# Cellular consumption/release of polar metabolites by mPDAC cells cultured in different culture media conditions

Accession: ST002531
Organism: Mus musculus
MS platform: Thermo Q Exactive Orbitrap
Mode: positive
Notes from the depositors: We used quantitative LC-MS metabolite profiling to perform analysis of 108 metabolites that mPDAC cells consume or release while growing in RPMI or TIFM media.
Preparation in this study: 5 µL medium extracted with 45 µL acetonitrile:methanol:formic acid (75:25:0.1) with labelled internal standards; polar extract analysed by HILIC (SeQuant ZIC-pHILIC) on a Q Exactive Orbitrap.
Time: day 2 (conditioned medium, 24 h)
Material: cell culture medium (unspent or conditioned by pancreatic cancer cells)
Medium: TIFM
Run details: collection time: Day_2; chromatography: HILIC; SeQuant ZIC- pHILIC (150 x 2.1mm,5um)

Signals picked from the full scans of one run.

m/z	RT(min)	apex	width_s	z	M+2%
83.061	0.24	1.4e6	10	-	-
83.061	0.49	1.4e6	10	-	-
81.045	0.51	1.2e6	29	-	-
104.071	0.53	3.9e6	10	-	-
81.045	0.57	1.1e6	6	-	-
81.045	0.75	1.2e6	51	-	-
83.061	0.93	1.4e6	22	-	-
104.071	1.06	4.4e6	23	-	-
83.061	1.14	1.4e6	12	-	-
104.071	1.52	4.6e6	5	-	-
104.071	1.58	5.2e6	12	-	-
83.061	1.58	1.4e6	13	-	-
88.076	1.58	1.0e6	29	-	-
83.061	1.68	1.4e6	87	-	-
72.703	1.78	1.7e6	7	-	-
675.687	1.80	2.7e6	15	-	-
587.545	1.80	1.1e6	22	-	-
654.333	1.82	3.9e7	13	1	9
680.481	1.82	1.5e7	13	1	11
813.715	1.82	7.3e6	15	-	-
785.692	1.82	6.5e6	16	1	20
671.657	1.82	3.6e6	14	-	-
673.672	1.82	3.3e6	15	-	-
934.642	1.82	2.9e6	14	1	22
637.306	1.82	2.8e6	11	1	-
820.680	1.82	2.5e6	14	-	-
663.455	1.82	2.3e6	11	1	18
660.578	1.82	1.8e6	14	1	-
645.650	1.82	1.6e6	11	-	-
669.641	1.82	1.5e6	13	-	-
808.680	1.82	1.3e6	15	-	-
419.317	1.82	1.3e6	14	1	-
950.636	1.82	1.2e6	9	1	-
480.317	1.82	1.2e6	11	1	-
742.638	1.84	1.6e7	22	1	12
638.338	1.84	1.4e7	12	1	8
532.441	1.84	7.8e6	14	1	9
781.661	1.84	5.4e6	19	1	-
783.676	1.84	4.5e6	17	-	-
391.285	1.84	4.4e6	13	1	-
809.684	1.84	3.7e6	15	1	-
778.641	1.84	3.1e6	15	-	-
548.303	1.84	1.8e6	9	1	-
647.666	1.84	1.7e6	16	-	-
492.325	1.84	1.6e6	11	1	-
677.703	1.84	1.5e6	20	-	-
621.312	1.84	1.4e6	13	1	-
670.654	1.84	9.9e5	11	-	-
824.703	1.86	7.1e7	17	1	-
826.718	1.86	5.3e7	17	1	-
822.687	1.86	3.7e7	16	1	-
828.734	1.86	2.7e7	17	1	24
811.699	1.86	7.0e6	16	1	-
741.641	1.86	4.2e6	24	-	-
590.428	1.86	3.4e6	14	1	-
91.633	1.86	3.1e6	17	-	-
770.672	1.86	2.7e6	19	1	-
794.666	1.86	2.5e6	19	-	-
91.857	1.86	2.4e6	17	-	-
780.657	1.86	1.6e6	19	-	-
807.669	1.86	1.5e6	14	-	-
766.532	1.86	1.5e6	15	1	-
92.081	1.86	1.3e6	17	-	-
761.588	1.86	1.2e6	17	1	-
88.743	1.86	1.2e6	19	-	-
91.631	1.86	1.2e6	17	-	-
798.695	1.88	2.6e7	19	1	-
800.711	1.88	2.0e7	19	1	12
796.680	1.88	1.5e7	17	1	-
546.402	1.88	3.4e6	16	1	10
815.730	1.88	3.0e6	15	-	-
502.375	1.88	2.9e6	15	1	-
586.542	1.88	2.5e6	21	-	-
722.506	1.88	2.4e6	14	1	-
810.601	1.88	2.3e6	17	1	-
438.380	1.88	1.7e6	21	-	-
91.409	1.88	1.4e6	17	-	-
777.632	1.88	1.3e6	15	-	-
482.406	1.88	1.2e6	14	-	-
458.422	1.88	1.1e6	12	-	-
430.390	1.88	1.1e6	10	-	-
836.615	1.88	1.0e6	13	1	-
821.683	1.90	1.1e7	16	-	-
795.676	1.90	4.5e6	16	-	-
634.453	1.90	3.4e6	16	-	-
800.652	1.90	3.3e6	23	-	-
732.617	1.90	2.6e6	26	-	-
856.755	1.90	1.4e6	14	-	-
779.645	1.92	9.4e6	21	-	-
760.585	1.92	2.8e6	21	-	-
678.479	1.92	2.7e6	16	1	-
394.353	1.92	2.3e6	20	1	-
895.705	1.92	1.6e6	24	-	-
772.688	1.92	1.3e6	17	-	-
450.380	1.92	1.2e6	20	-	-
679.571	1.92	1.1e6	14	-	-
159.495	1.92	1.1e6	21	-	-
390.322	1.94	9.8e6	21	-	-
331.285	1.94	2.3e6	37	-	-
784.689	1.94	2.0e6	19	-	-
458.349	1.94	1.9e6	19	1	-
754.650	1.94	1.5e6	20	-	-
788.616	1.94	1.4e6	21	-	-
753.638	1.94	1.3e6	19	-	-
768.658	1.94	1.2e6	15	1	-
414.322	1.94	1.2e6	13	1	-
812.615	1.94	1.1e6	20	1	-
713.609	1.96	1.6e7	24	-	-
755.654	1.96	4.5e6	22	1	-
76.285	1.96	3.4e6	9	-	-
376.343	1.96	2.8e6	39	-	-
79.400	1.96	2.7e6	21	-	-
799.744	1.96	1.5e6	19	-	-
635.457	1.96	1.3e6	16	1	-
733.620	1.96	1.3e6	26	1	-
714.606	1.98	6.6e7	26	1	12
376.260	1.98	6.3e6	21	1	-
350.327	1.98	2.8e6	17	-	-
703.575	1.98	1.7e6	20	-	-
614.573	1.98	1.6e6	24	-	-
793.758	1.98	1.4e6	24	-	-
79.511	1.98	1.2e6	24	-	-
380.338	1.98	1.2e6	16	1	-
375.311	1.98	1.2e6	22	-	-
768.538	1.98	1.1e6	14	1	-
359.316	1.98	1.0e6	27	-	-
449.350	1.98	9.9e5	20	-	-
393.287	2.00	4.1e7	21	1	4
415.212	2.00	2.0e7	20	1	-
348.312	2.00	5.6e6	33	1	-
704.584	2.00	3.6e6	23	-	-
422.349	2.00	2.8e6	17	1	-
692.533	2.00	1.4e6	21	-	-
313.274	2.00	1.3e6	26	1	-
306.301	2.00	1.2e6	23	-	-
686.574	2.02	8.8e7	24	1	11
685.578	2.02	2.0e7	23	-	-
391.326	2.02	2.2e6	20	1	-
757.669	2.02	2.0e6	20	-	-
336.312	2.02	1.6e6	21	-	-
651.537	2.02	1.6e6	14	1	-
76.397	2.02	1.6e6	22	-	-
424.007	2.02	1.2e6	12	-	-
432.239	2.04	3.4e7	20	1	5
719.561	2.04	2.5e6	31	1	-
373.296	2.04	2.3e6	20	-	-
770.502	2.04	2.1e6	17	1	-
292.285	2.04	1.5e6	21	-	-
657.547	2.04	1.3e6	17	-	-
279.160	2.04	1.3e6	28	-	-
362.291	2.04	1.2e6	19	1	-
105.043	2.04	1.2e6	69	-	-
392.338	2.04	1.0e6	20	1	-
658.544	2.05	4.7e6	19	1	11
705.588	2.05	1.9e6	21	1	16
374.308	2.05	1.6e6	22	-	-
355.285	2.05	1.5e6	22	-	-
76.284	2.05	1.1e6	15	-	-
691.530	2.07	2.9e6	27	-	-
404.221	2.07	1.8e6	15	-	-
387.181	2.07	1.6e6	19	1	-
387.194	2.07	1.0e6	16	1	-
281.139	2.07	1.0e6	29	-	-
404.208	2.09	5.7e6	19	1	-
522.357	2.11	2.2e6	21	-	-
524.373	2.11	1.9e6	25	1	-
496.341	2.23	3.6e6	22	-	-
452.286	2.23	2.1e6	34	1	-
544.413	2.23	9.8e5	21	-	-
371.328	2.29	1.2e6	19	1	-
388.255	2.35	1.6e6	11	1	-
343.296	2.37	3.4e6	17	1	-
344.229	2.41	3.1e6	9	1	-
300.202	2.45	4.9e6	8	1	8
283.176	2.45	1.1e6	8	1	-
192.160	2.49	5.4e7	8	1	-
256.176	2.49	5.6e6	6	1	1
239.150	2.49	4.8e6	6	1	-
174.149	2.49	2.1e6	8	1	-
299.150	2.49	1.8e6	8	1	-
256.166	2.49	1.2e6	21	1	-
316.176	2.49	1.2e6	7	1	-
321.132	2.49	9.9e5	8	1	-
239.140	2.51	5.2e6	12	1	-
173.129	2.51	2.0e6	7	1	-
195.123	2.53	3.2e6	11	1	-
212.150	2.55	1.7e6	12	1	4
353.267	2.55	1.6e6	24	1	-
381.298	2.55	1.2e6	57	-	-
212.096	2.59	1.3e7	51	1	4
202.181	2.59	1.7e6	45	-	-
171.113	2.61	5.5e6	58	1	-
336.361	2.61	1.4e6	34	-	-
190.108	2.63	2.5e6	45	-	-
104.071	2.65	8.1e6	18	1	-
198.053	2.75	2.3e6	15	1	-
88.076	2.75	1.1e6	75	-	-
222.053	2.77	2.0e6	15	1	-
181.027	2.77	1.3e6	15	1	-
104.071	2.79	6.8e6	11	-	-
